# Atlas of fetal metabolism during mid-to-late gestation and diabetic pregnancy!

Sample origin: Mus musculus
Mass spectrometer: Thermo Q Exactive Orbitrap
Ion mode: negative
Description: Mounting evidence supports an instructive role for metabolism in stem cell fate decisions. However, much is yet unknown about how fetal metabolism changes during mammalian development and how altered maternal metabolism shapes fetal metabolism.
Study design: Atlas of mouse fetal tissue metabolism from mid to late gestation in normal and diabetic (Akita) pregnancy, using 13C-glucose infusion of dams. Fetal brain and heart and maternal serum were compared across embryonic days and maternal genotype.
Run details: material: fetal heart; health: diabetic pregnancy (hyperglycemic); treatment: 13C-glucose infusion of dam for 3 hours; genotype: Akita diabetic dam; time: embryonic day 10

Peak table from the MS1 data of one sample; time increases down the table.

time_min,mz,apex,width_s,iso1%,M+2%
17.20,322.871,2.1e4,50,-,-
17.20,250.918,2.0e4,72,-,-
17.20,327.985,1.9e4,47,-,-
17.20,308.882,1.7e4,43,-,-
17.20,164.983,1.6e4,25,-,-
17.20,382.862,1.4e4,29,-,-
17.20,174.917,1.2e4,284,-,-
17.26,182.956,8.6e4,109,-,-
17.26,270.893,3.8e4,61,-,-
17.26,184.895,1.7e4,50,-,-
17.26,330.859,1.6e4,370,-,-
17.26,358.846,1.5e4,54,-,-
17.26,184.982,1.4e4,21,-,-
17.26,240.922,1.3e4,43,-,-
17.26,393.956,1.2e4,75,-,-
17.26,230.956,1.2e4,18,-,-
17.26,352.841,1.2e4,100,-,-
17.26,292.875,1.1e4,97,-,-
17.26,287.992,1.1e4,43,-,-
17.32,370.852,2.3e4,125,-,-
17.32,442.830,1.4e4,85,-,-
17.32,476.817,1.3e4,18,-,-
17.32,366.887,1.2e4,75,-,-
17.32,88.003,1.0e4,33,-,-
17.38,312.901,2.8e4,195,-,-
17.38,272.922,2.2e4,64,-,-
17.38,338.901,9.9e3,187,-,-
17.44,188.938,3.2e5,226,-,-
17.44,182.938,7.5e4,25,-,-
17.44,183.030,7.2e4,39,-,-
17.44,184.933,2.7e4,100,-,-
17.44,316.892,1.8e4,264,-,-
17.44,146.965,1.2e4,61,-,-
17.50,328.878,5.6e4,202,-,-
17.50,392.834,1.8e4,57,-,-
17.50,426.854,1.6e4,135,-,-
17.50,278.881,1.4e4,57,-,-
17.56,234.944,4.8e4,332,-,-
17.56,271.908,1.4e4,208,-,-
17.62,182.899,7.0e4,75,-,-
17.62,312.914,2.5e4,96,-,-
17.62,300.916,2.1e4,295,-,-
17.62,460.842,1.5e4,222,-,-
17.62,247.930,1.3e4,191,-,-
17.62,200.932,1.2e4,92,-,-
17.62,96.987,1.1e4,117,-,-
17.68,266.929,4.1e4,305,-,-
17.68,288.886,2.9e4,173,-,-
17.68,377.982,1.8e4,143,-,-
17.68,520.808,1.5e4,197,-,-
17.68,94.969,1.2e4,78,-,-
17.68,536.782,1.2e4,40,-,-
17.68,340.860,1.0e4,61,-,-
17.74,200.957,9.7e4,337,-,-
17.74,342.872,2.2e4,188,-,-
17.74,118.950,1.8e4,325,-,-
17.74,292.908,1.4e4,153,-,-
17.74,94.982,1.4e4,46,-,-
17.74,264.908,1.3e4,96,-,-
17.74,95.003,1.1e4,64,-,-
17.74,286.922,1.1e4,96,-,-
17.74,156.954,1.0e4,57,-,-
17.80,184.929,1.1e4,35,-,-
17.86,306.897,4.3e4,339,-,-
17.86,184.989,2.7e4,57,-,-
17.86,248.927,1.6e4,343,-,-
17.92,352.894,1.8e4,218,-,-
17.92,178.902,1.6e4,194,-,-
17.92,389.851,9.9e3,21,-,-
17.97,376.860,4.4e4,301,-,-
17.97,498.827,1.1e4,78,-,-
18.03,354.878,7.4e4,345,-,-
18.03,178.975,3.9e4,336,-,-
18.03,224.915,2.0e4,181,-,-
18.03,227.915,1.6e4,92,-,-
18.03,234.957,1.3e4,315,-,-
18.10,262.908,5.5e4,336,-,-
18.10,276.932,1.0e4,85,-,-
18.15,260.923,2.5e4,305,-,-
18.15,234.157,1.0e4,39,-,-
18.21,180.957,1.1e5,339,-,-
18.21,182.979,3.0e4,21,-,-
18.21,436.825,1.7e4,263,-,-
18.21,247.911,1.4e4,194,-,-
18.21,448.835,1.0e4,28,-,-
18.27,183.028,7.3e4,57,-,-
18.27,182.938,6.7e4,18,-,-
18.27,184.936,2.2e4,36,-,-
18.27,189.958,2.1e4,229,-,-
18.27,420.849,1.3e4,135,-,-
18.27,136.961,1.2e4,225,-,-
18.27,258.891,9.8e3,173,-,-
18.33,103.998,1.9e4,381,-,-
18.33,224.947,1.7e4,328,-,-
18.33,312.875,1.1e4,32,-,-
18.33,278.934,9.8e3,32,-,-
18.39,182.956,8.5e4,75,-,-
18.39,223.028,1.1e4,57,-,-
18.45,158.943,2.6e4,243,-,-
18.51,276.901,3.0e4,308,-,-
